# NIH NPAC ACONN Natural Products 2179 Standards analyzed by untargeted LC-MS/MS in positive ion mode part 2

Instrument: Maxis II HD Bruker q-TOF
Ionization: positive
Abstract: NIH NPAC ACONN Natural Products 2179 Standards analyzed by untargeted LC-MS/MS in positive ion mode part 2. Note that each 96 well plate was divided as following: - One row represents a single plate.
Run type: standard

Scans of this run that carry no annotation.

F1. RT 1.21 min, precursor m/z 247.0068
90.902/19
125.002/20
143.013/51
143.984/25
153.893/26
159.007/100
168.918/29
168.993/25
171.904/38
186.929/48
187.001/67
188.931/7
189.914/14
204.939/15

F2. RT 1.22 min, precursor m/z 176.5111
76.997/7
86.003/30
86.994/12
95.009/100
96.004/14
104.015/52
105.013/3
107.001/4
116.006/33
116.999/3
118.000/4
125.011/13
137.004/4
146.008/13

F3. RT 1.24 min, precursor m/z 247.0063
108.911/12
125.001/16
125.971/12
140.996/26
143.013/74
143.981/23
153.895/36
159.007/100
168.917/26
168.991/41
171.905/70
186.928/78
187.003/82
189.917/16

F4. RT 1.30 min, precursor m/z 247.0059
90.899/9
108.913/10
125.002/16
140.997/21
143.013/30
143.984/37
153.895/23
159.008/100
168.918/13
168.992/31
171.903/46
186.929/76
187.003/60
189.914/15

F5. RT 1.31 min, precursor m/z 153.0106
78.998/36
90.952/6
97.007/100
101.015/34
110.021/15
118.016/13
118.985/7
123.008/21
123.969/7
139.002/8
140.979/37
141.018/37
141.984/22
142.982/9

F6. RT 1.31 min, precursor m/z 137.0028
72.938/13
77.989/35
78.999/6
86.003/15
86.993/66
94.943/6
95.009/100
95.998/87
99.008/10
104.014/53
107.133/9
116.006/17
118.947/5
120.962/5

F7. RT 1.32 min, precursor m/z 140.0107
78.969/12
78.996/55
79.017/11
80.973/15
80.992/20
97.008/100
99.002/45
109.001/13
111.014/16
118.995/16
119.014/9
123.979/19
125.000/19
137.025/19

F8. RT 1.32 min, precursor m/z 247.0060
90.905/13
125.003/23
140.997/18
143.011/43
143.985/23
153.893/20
159.008/100
168.915/21
168.994/25
171.903/45
186.927/53
187.002/60
189.916/11
204.942/15

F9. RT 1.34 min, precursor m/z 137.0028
77.986/21
85.982/8
86.002/19
86.993/100
87.927/8
87.997/16
95.009/100
95.999/93
97.005/8
99.005/10
102.953/11
104.014/79
107.006/7
116.007/37

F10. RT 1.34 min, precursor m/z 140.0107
78.997/65
80.987/12
87.019/9
90.991/9
93.958/10
95.980/10
97.006/100
99.000/32
107.965/12
110.009/9
115.010/15
119.009/17
122.985/11
127.000/10

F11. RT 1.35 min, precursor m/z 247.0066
90.906/14
108.916/10
109.980/8
140.997/30
143.013/82
143.984/27
153.895/30
159.007/100
168.918/27
168.992/30
171.905/33
186.930/60
187.004/71
189.917/16

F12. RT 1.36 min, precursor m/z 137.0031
76.999/11
77.985/16
78.013/11
86.001/67
86.993/83
87.998/10
91.974/7
95.009/100
95.999/75
97.006/14
102.953/7
104.014/56
116.005/20
125.011/11

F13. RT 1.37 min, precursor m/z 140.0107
80.992/72
88.993/64
90.979/24
96.990/20
97.007/92
99.003/100
106.008/65
106.959/18
108.971/16
110.019/26
122.983/27
124.940/19
124.966/38
129.968/25

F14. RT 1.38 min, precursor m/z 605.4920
137.924/13
150.955/7
152.948/31
155.935/17
170.958/95
171.962/8
173.943/7
188.967/20
247.933/9
544.496/7
545.488/100
545.988/25
566.486/13
575.488/15

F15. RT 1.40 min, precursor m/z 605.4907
137.925/17
152.949/34
155.936/25
168.962/7
170.957/100
173.947/12
188.969/21
247.929/15
489.486/7
545.489/95
545.998/33
546.486/10
565.961/11
575.488/13

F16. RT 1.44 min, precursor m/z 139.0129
78.996/51
79.022/9
88.991/18
90.948/6
96.003/10
97.009/100
98.010/7
99.005/6
99.018/7
102.979/6
104.958/7
107.001/6
108.988/6
117.009/6

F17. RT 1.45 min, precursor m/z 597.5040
95.010/7
152.944/9
154.983/10
170.956/20
451.504/11
507.511/9
519.500/24
519.996/7
528.497/100
528.998/36
529.485/11
537.502/12
545.497/7
565.955/10

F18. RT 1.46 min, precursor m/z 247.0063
90.902/26
97.008/11
108.912/20
125.002/25
140.996/31
143.011/45
143.984/23
153.893/40
159.008/100
168.918/19
168.992/41
171.905/58
186.928/77
187.003/69

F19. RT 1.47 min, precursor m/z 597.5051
136.976/13
185.943/12
247.929/6
249.001/7
451.494/6
454.944/6
498.497/12
507.497/7
512.875/5
519.492/9
528.497/100
529.002/35
545.490/6
575.498/5

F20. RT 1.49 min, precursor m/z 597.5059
136.974/13
247.928/11
321.936/13
442.489/12
451.493/19
498.495/10
519.516/11
519.667/9
528.495/100
529.000/12
529.487/9
529.517/11
537.508/20
565.981/12

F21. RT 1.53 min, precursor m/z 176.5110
76.998/5
77.989/3
86.004/31
86.995/10
95.009/100
96.001/17
104.014/50
105.014/3
107.000/3
109.988/3
116.006/34
117.000/4
125.012/16
146.009/19

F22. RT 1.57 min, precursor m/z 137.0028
72.936/7
77.987/25
86.003/40
86.994/61
88.000/6
95.009/100
95.088/10
96.000/36
100.942/6
103.998/11
104.016/45
105.009/7
116.006/14
125.009/6

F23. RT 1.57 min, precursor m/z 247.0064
90.904/20
97.007/9
125.001/37
126.925/11
143.012/36
143.984/38
153.894/25
159.007/100
168.918/43
168.990/44
171.903/46
186.928/48
187.003/72
189.914/25

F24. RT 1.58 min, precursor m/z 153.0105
78.997/17
79.019/10
88.994/9
90.978/12
97.008/100
101.016/9
104.995/18
110.019/13
118.017/14
132.015/9
138.999/12
140.982/22
141.017/18
141.987/23

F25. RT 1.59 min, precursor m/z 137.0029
77.989/11
86.005/28
86.965/8
86.991/100
87.993/12
95.010/63
95.977/6
95.998/98
96.999/18
99.006/5
104.015/59
105.006/7
116.005/17
118.000/12

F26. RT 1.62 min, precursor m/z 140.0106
74.996/19
75.953/23
78.996/100
80.992/44
97.009/96
99.004/91
100.007/19
105.965/20
111.024/21
116.006/19
120.025/22
122.974/22
124.946/27
124.971/63

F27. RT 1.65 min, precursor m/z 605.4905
137.924/8
152.948/55
155.934/24
170.959/94
171.958/10
188.966/9
453.952/10
527.480/7
545.491/100
545.989/11
546.489/9
565.970/8
566.489/10
575.490/16

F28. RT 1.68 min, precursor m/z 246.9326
90.903/25
99.003/15
108.914/18
140.996/16
143.013/54
143.985/23
153.895/45
159.008/100
168.918/42
168.990/40
171.905/69
186.927/70
187.002/80
204.937/14

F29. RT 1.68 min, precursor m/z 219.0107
76.103/9
97.009/6
99.005/8
120.995/8
122.992/5
125.972/13
134.953/6
140.997/38
142.999/5
143.931/9
143.982/69
158.957/10
159.008/100
219.011/18

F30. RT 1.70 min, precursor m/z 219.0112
78.997/5
97.032/4
98.002/4
122.986/4
123.114/5
125.970/5
129.007/4
139.000/5
140.012/3
140.998/11
143.984/35
158.953/10
159.008/100
219.010/5

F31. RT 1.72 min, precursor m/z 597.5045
136.977/5
172.995/5
451.494/7
498.492/8
499.010/7
519.486/17
519.996/6
528.501/100
529.003/23
529.497/8
530.004/5
537.509/8
545.965/6
565.973/11

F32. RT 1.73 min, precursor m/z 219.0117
97.008/14
99.003/9
110.987/8
122.984/8
140.996/22
143.981/24
157.014/12
158.952/12
159.009/100
161.995/8
168.950/7
196.960/12
203.993/7
219.012/17

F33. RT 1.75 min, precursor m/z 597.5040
136.975/9
170.958/7
175.989/6
451.491/9
498.497/22
507.494/13
519.494/29
520.003/6
528.499/100
528.998/16
529.508/8
537.506/15
545.957/13
565.966/9

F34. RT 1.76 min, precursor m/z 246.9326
90.904/38
125.003/25
140.998/12
143.013/53
143.982/35
153.896/77
159.007/100
168.918/37
168.993/40
171.905/66
186.929/79
187.002/79
187.929/11
189.915/22

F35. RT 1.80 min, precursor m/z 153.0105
78.996/21
91.991/10
97.008/100
101.014/49
104.997/19
110.020/49
118.017/29
120.989/9
122.965/13
123.008/25
124.986/17
140.982/51
141.016/61
141.987/17

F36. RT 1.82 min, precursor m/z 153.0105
78.997/72
97.007/100
101.013/38
105.966/12
106.973/13
108.984/22
109.010/10
110.020/54
118.017/42
123.009/31
132.014/19
140.980/20
141.017/20
141.989/11

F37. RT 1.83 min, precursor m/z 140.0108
78.997/36
79.019/14
80.995/53
86.995/25
88.993/17
93.977/16
97.009/100
99.005/54
100.984/20
106.956/13
110.007/37
115.004/11
117.021/15
125.956/33

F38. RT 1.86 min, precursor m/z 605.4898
152.947/47
155.936/14
170.958/84
171.959/8
172.951/7
188.971/10
321.934/7
536.503/9
545.490/100
545.990/18
546.481/13
565.966/7
566.487/12
575.497/15

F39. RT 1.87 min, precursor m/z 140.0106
78.994/35
80.991/21
93.014/11
97.008/100
99.004/100
101.005/11
104.957/12
107.944/15
110.012/14
118.014/10
124.965/54
125.003/17
126.982/22
127.985/12

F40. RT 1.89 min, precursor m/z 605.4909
152.947/32
153.940/6
155.935/20
168.963/8
170.958/100
173.951/9
188.970/11
247.935/10
489.482/10
545.488/78
545.992/13
546.480/8
575.493/12
575.975/7

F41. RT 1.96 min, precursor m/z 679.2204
140.010/8
202.050/3
227.051/3
265.049/3
348.097/10
351.107/100
352.112/13
353.093/3

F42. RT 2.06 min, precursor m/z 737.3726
169.100/17
188.113/20
223.148/27
225.164/26
241.161/18
251.145/20
253.162/20
269.152/44
287.166/25
297.148/40
315.159/51
333.168/51
351.181/48
369.190/100

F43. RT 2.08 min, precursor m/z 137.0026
77.038/5
77.988/29
86.003/24
86.993/68
87.928/6
89.999/5
95.009/63
95.999/100
97.004/7
99.004/15
104.015/44
108.011/9
116.007/19
116.996/5

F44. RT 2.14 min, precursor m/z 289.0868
98.976/43
107.049/100
116.986/28
128.987/18
134.999/19
147.002/9
177.002/13
189.011/13
193.064/24
200.992/11
219.019/14
237.025/21
239.068/16
250.080/10

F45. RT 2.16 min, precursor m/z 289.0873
84.962/21
98.976/92
105.046/20
107.050/100
116.985/57
128.983/29
134.997/33
158.995/20
161.016/29
193.065/67
201.009/20
237.029/27
239.060/40
249.034/20

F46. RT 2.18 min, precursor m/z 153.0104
74.936/25
78.996/77
88.992/14
97.009/100
101.015/40
104.994/26
110.021/33
118.018/50
123.009/48
139.006/20
140.980/49
141.016/64
141.988/30
142.981/17

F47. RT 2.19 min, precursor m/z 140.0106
78.996/35
79.021/9
80.991/29
81.997/13
88.990/9
93.983/12
97.007/77
99.003/100
104.973/11
107.955/12
110.009/30
122.990/14
124.965/30
134.961/11

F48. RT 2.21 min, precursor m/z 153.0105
74.928/9
78.994/30
90.951/13
90.979/6
97.008/100
101.014/20
104.995/25
109.011/14
109.040/6
110.018/11
118.016/12
123.009/31
140.981/44
141.016/48

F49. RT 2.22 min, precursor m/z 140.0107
78.998/36
80.992/10
92.977/10
95.008/15
97.007/100
99.004/70
101.991/13
104.971/10
110.009/12
117.008/12
121.005/15
122.972/16
124.963/20
125.971/12

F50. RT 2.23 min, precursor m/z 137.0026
76.998/5
77.988/28
78.993/3
86.003/39
86.992/79
95.010/100
95.999/66
97.004/8
100.983/4
102.954/5
104.013/52
109.991/4
116.006/11
125.011/9

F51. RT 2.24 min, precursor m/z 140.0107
78.989/29
79.019/19
80.991/36
86.993/13
88.992/18
93.976/11
97.009/100
99.003/47
101.997/11
108.972/16
117.016/11
122.984/25
124.962/27
125.005/15

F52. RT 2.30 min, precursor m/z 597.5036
170.960/9
172.994/11
247.934/16
321.935/13
451.493/16
498.494/10
507.500/14
519.491/37
528.499/100
529.003/35
529.489/12
529.997/10
538.008/13
565.977/12

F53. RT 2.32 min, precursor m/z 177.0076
86.004/15
86.994/8
87.998/5
95.009/100
96.005/29
97.005/14
104.015/57
105.011/5
116.006/29
117.005/10
118.002/11
125.011/10
126.009/6
147.007/6

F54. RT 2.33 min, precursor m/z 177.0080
86.003/30
86.998/9
95.010/100
96.006/35
97.003/8
104.015/40
105.013/8
108.995/6
116.006/16
117.004/11
118.001/8
125.012/15
146.008/11
147.006/11

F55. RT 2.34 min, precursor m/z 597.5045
136.979/7
154.986/18
172.999/10
341.940/6
395.485/7
451.952/6
454.944/10
519.498/23
528.498/100
529.002/18
529.505/14
537.522/6
545.986/10
565.962/6

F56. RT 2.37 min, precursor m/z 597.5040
136.976/14
154.983/13
170.957/9
172.994/10
175.987/6
451.486/10
507.501/6
519.486/25
528.497/100
528.997/21
537.507/12
538.496/7
545.960/9
565.962/14

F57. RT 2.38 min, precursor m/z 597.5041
136.975/8
154.980/9
172.995/9
176.988/7
451.494/15
472.502/8
507.501/17
519.495/26
519.998/9
528.499/100
529.000/16
537.508/12
565.960/7
566.958/9

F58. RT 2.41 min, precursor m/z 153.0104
74.931/19
78.996/29
97.007/100
101.014/22
104.996/26
108.960/12
109.011/15
118.017/21
122.973/19
123.008/25
139.003/16
140.981/34
141.017/32
141.989/13

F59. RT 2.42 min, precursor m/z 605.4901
137.923/16
152.948/50
153.943/18
155.934/29
170.957/99
188.970/23
319.932/16
544.492/14
545.488/100
546.009/15
546.487/13
565.968/12
575.487/32
575.993/11

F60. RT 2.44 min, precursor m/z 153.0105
74.932/12
78.997/43
97.007/100
101.013/9
108.958/9
108.991/12
109.011/18
110.022/10
118.017/11
123.011/32
139.003/10
140.982/44
141.016/42
141.988/16

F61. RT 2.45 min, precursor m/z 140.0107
78.997/25
79.021/12
80.991/20
88.992/13
90.965/10
92.928/10
93.000/10
97.008/100
99.004/78
104.964/13
108.010/10
117.015/33
124.965/26
137.018/10

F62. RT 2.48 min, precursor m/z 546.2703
107.051/10
119.049/5
129.069/6
133.053/6
142.075/5
148.076/29
155.085/5
179.091/5
394.161/17
412.175/7
426.192/13
528.262/100
529.269/26
546.276/11

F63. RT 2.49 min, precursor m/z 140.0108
78.997/66
80.992/46
97.008/100
99.003/52
99.995/15
104.963/16
106.956/13
109.012/17
117.013/13
118.018/17
124.964/31
125.975/10
126.984/10
131.995/11

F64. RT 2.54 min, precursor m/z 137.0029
71.008/5
76.997/4
77.988/15
86.003/19
86.993/90
95.010/100
96.000/60
97.005/7
97.994/4
104.015/44
105.013/5
108.015/9
116.006/15
116.999/5

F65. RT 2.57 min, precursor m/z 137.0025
77.000/4
77.988/31
86.003/19
86.993/76
87.928/7
95.009/100
95.999/79
97.000/11
102.952/4
104.014/66
108.011/4
116.008/15
116.994/10
125.009/8

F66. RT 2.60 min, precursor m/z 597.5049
107.049/48
108.053/16
131.050/10
152.945/11
154.984/9
189.130/11
247.940/10
283.170/26
284.174/13
308.178/10
519.495/31
528.497/100
529.001/20
537.503/12

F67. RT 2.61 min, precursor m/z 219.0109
79.021/4
88.965/5
97.008/12
110.982/4
127.955/7
128.061/4
140.999/14
143.934/13
143.984/38
152.971/4
158.948/8
159.005/100
201.824/6
219.009/7

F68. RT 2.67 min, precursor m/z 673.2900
79.021/100
107.049/65
131.049/14
133.050/8
133.066/8
147.081/9
173.060/8
189.128/11
211.065/7
283.169/32
284.174/7
307.167/29
349.184/10
361.186/8

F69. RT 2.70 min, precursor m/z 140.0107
80.991/15
88.993/19
92.994/16
97.008/100
99.003/59
105.969/26
106.069/15
108.997/19
110.010/15
117.013/32
119.014/56
124.963/44
125.002/26
126.984/24

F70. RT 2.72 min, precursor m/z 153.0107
74.929/17
78.998/38
79.022/22
90.979/15
97.009/100
101.013/45
104.997/22
108.994/19
109.012/37
110.019/21
123.008/15
127.004/26
140.988/15
141.018/34

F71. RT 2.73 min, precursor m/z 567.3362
79.020/36
135.081/23
145.102/27
201.130/25
395.267/19
423.293/19
435.294/24
441.302/83
442.303/15
453.300/55
471.312/41
489.325/100
490.326/16
507.336/16

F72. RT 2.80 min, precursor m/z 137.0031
76.998/11
77.988/38
86.004/19
86.993/100
88.001/9
89.889/4
95.009/75
95.999/58
97.005/5
104.014/50
105.002/9
107.001/4
116.006/8
125.013/10

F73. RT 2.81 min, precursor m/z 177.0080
76.998/8
86.003/34
86.999/7
87.999/5
95.009/100
96.006/29
104.014/35
105.013/8
116.007/26
117.004/10
118.002/9
125.012/11
126.008/8
147.005/9

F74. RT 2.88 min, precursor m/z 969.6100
109.100/8
147.119/6
159.118/7
161.133/11
173.134/6
187.150/8
199.148/9
201.165/6
213.164/11
269.227/100
270.230/12
287.238/55
288.243/10
305.248/11

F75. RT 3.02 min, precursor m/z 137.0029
77.988/27
80.008/6
86.002/40
86.993/91
87.998/11
95.010/100
95.999/69
97.004/7
99.005/7
104.014/42
105.016/6
116.006/17
116.999/6
125.010/6

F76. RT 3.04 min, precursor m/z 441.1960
79.021/100
91.056/12
145.100/11
147.082/14
154.078/12
169.103/12
173.095/11
185.134/11
187.114/13
215.108/10
243.177/24
261.190/21
271.168/11
289.182/25

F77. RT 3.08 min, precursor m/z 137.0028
77.988/24
86.003/31
86.993/100
87.929/4
88.000/4
95.010/93
95.999/61
97.005/8
102.991/4
104.014/20
108.982/3
109.988/5
116.008/10
125.011/8

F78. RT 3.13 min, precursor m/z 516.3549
109.103/15
119.085/18
123.118/15
133.101/18
145.101/13
147.117/19
161.136/13
173.135/24
185.133/16
199.148/16
213.164/19
269.229/100
270.231/27
287.237/34

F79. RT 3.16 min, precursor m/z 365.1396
95.085/27
98.975/71
116.986/70
123.119/17
134.983/27
134.996/32
149.096/21
152.990/28
176.990/59
195.000/100
213.011/46
255.006/52
259.105/28
282.104/22

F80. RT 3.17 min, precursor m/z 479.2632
95.054/7
141.039/9
147.000/9
186.927/8
192.027/8
281.131/7
283.030/13
309.878/11
341.231/10
370.237/11
373.206/29
447.186/9
447.234/43
479.263/100

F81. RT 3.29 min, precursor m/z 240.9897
84.959/100
102.972/47
116.966/9
120.985/24
129.066/11
134.979/15
138.972/8
147.909/7
147.941/10
162.977/25
180.984/65
192.080/7
198.991/15
226.989/9

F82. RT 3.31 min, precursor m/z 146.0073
72.936/21
77.987/45
79.024/23
86.992/100
88.006/17
90.947/19
95.010/54
96.000/46
97.000/19
104.014/42
116.007/26
116.909/17
118.975/19
134.922/30

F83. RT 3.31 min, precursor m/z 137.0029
76.986/4
77.989/39
86.003/41
86.993/82
87.930/7
87.995/8
90.002/8
94.986/6
95.010/100
95.999/91
99.008/6
104.015/57
116.007/16
125.013/7

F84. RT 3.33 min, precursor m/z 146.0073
85.999/15
86.993/40
90.949/17
91.953/14
95.010/100
96.003/13
104.014/35
106.924/11
108.014/12
108.962/13
117.912/12
119.920/11
136.913/11
137.925/21

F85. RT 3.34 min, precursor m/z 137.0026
76.999/5
77.988/31
86.004/37
86.994/69
87.948/4
94.971/4
95.009/84
95.999/100
99.004/3
104.014/28
107.991/9
116.005/13
116.997/4
125.012/10

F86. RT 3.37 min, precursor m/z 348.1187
79.020/22
81.071/23
91.054/31
98.975/57
105.070/21
116.987/73
134.984/31
134.999/48
153.009/24
176.990/48
195.000/100
197.130/21
213.002/22
255.006/42

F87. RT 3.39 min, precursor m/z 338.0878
129.072/16
141.072/35
143.086/16
153.071/25
154.078/21
157.020/38
169.102/25
175.029/84
193.040/95
195.054/25
197.095/21
235.032/100
253.045/52
255.046/19

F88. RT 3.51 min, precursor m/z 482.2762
79.021/100
105.070/13
107.086/14
119.087/15
135.080/13
154.077/12
169.103/18
179.086/10
211.080/11
215.109/21
295.175/16
313.183/35
373.197/15
433.228/39

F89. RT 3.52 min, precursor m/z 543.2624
79.022/100
149.106/26
159.081/45
191.080/32
197.134/21
217.159/37
226.131/24
285.183/50
295.169/28
296.178/29
313.161/21
405.231/29
433.221/64
465.253/61

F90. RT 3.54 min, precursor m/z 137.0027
76.998/8
77.989/27
86.004/44
86.993/100
87.993/5
90.984/5
95.009/92
96.000/76
97.002/15
104.014/40
107.990/5
116.006/19
120.002/6
126.003/8

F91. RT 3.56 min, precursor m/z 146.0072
71.929/24
77.001/18
77.986/17
86.993/71
87.929/16
90.945/19
95.010/94
95.999/78
104.015/100
108.960/27
116.007/16
116.910/29
134.921/40
137.924/15
